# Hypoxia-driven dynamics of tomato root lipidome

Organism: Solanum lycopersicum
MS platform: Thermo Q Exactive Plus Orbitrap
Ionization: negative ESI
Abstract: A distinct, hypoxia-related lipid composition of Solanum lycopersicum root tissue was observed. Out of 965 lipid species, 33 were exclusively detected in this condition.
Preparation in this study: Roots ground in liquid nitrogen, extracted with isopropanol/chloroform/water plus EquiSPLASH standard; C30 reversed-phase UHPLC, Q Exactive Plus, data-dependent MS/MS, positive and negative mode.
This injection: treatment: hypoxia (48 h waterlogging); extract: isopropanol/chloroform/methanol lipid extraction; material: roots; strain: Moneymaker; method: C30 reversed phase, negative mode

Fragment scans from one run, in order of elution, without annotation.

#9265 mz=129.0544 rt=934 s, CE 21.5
|mz|I(rel)|
|:---|:---|
|69.0444|1.00|
|69.0486|0.34|
|85.0280|0.24|
|99.9242|0.11|
|101.0230|0.11|
|84.9836|0.08|
|129.0541|0.07|
|65.0193|0.05|

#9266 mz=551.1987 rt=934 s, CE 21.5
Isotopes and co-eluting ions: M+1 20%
|mz|I(rel)|
|:---|:---|
|112.9842|1.00|
|69.9259|0.12|
|68.9941|0.11|
|69.9216|0.09|

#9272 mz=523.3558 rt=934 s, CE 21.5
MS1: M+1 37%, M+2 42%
|mz|I(rel)|
|:---|:---|
|523.3558|1.00|
|68.9880|0.38|
|68.9838|0.08|
|198.9283|0.02|
|467.3859|0.02|
|134.1460|0.02|

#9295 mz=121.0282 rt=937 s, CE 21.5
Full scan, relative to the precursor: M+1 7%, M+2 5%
|mz|I(rel)|
|:---|:---|
|121.0282|1.00|
|70.5180|0.19|
|94.0283|0.06|
|99.2939|0.02|
|103.0295|0.02|
|59.4407|0.02|

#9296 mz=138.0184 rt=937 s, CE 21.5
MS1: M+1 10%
|mz|I(rel)|
|:---|:---|
|138.0184|1.00|
|108.0204|0.11|
|111.0072|0.04|
|94.9175|0.03|

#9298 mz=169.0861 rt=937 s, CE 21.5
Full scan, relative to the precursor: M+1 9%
|mz|I(rel)|
|:---|:---|
|125.0959|1.00|
|169.0859|0.42|
|71.0486|0.08|
|123.0800|0.07|
|125.0594|0.07|
|97.0644|0.06|
|83.0487|0.05|

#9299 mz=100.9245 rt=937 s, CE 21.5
|mz|I(rel)|
|:---|:---|
|100.9245|1.00|
|57.0330|0.03|
|83.8703|0.03|
|68.9029|0.02|
|93.9695|0.02|
|78.9888|0.02|
|60.0367|0.02|

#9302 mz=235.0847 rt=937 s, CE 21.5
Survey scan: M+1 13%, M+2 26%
|mz|I(rel)|
|:---|:---|
|69.0005|1.00|
|145.0157|0.15|
|146.9585|0.10|
|90.9321|0.08|
|178.0395|0.07|
|102.9321|0.06|
|103.9191|0.04|
|106.9268|0.04|

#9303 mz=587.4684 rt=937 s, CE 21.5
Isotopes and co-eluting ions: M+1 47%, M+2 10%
|mz|I(rel)|
|:---|:---|
|587.4679|1.00|
|70.8828|0.05|
|70.8871|0.05|
|266.2714|0.03|
|373.4326|0.02|
|433.1606|0.02|
|266.9564|0.02|
|185.9437|0.02|
|109.0960|0.02|

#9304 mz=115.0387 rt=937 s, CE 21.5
|mz|I(rel)|
|:---|:---|
|99.9243|1.00|
|68.9943|0.56|
|97.9298|0.12|
|71.0488|0.06|
|115.0390|0.05|

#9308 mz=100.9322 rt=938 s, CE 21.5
|mz|I(rel)|
|:---|:---|
|100.9322|1.00|
|50.0734|0.01|
|64.0294|0.01|

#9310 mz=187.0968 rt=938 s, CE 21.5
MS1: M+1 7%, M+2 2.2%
|mz|I(rel)|
|:---|:---|
|187.0969|1.00|
|125.0959|0.50|
|159.8927|0.10|
|158.8919|0.08|
|143.8978|0.05|
|142.8973|0.05|
|126.0991|0.04|
|59.0123|0.02|
|143.0697|0.02|
|143.1068|0.02|
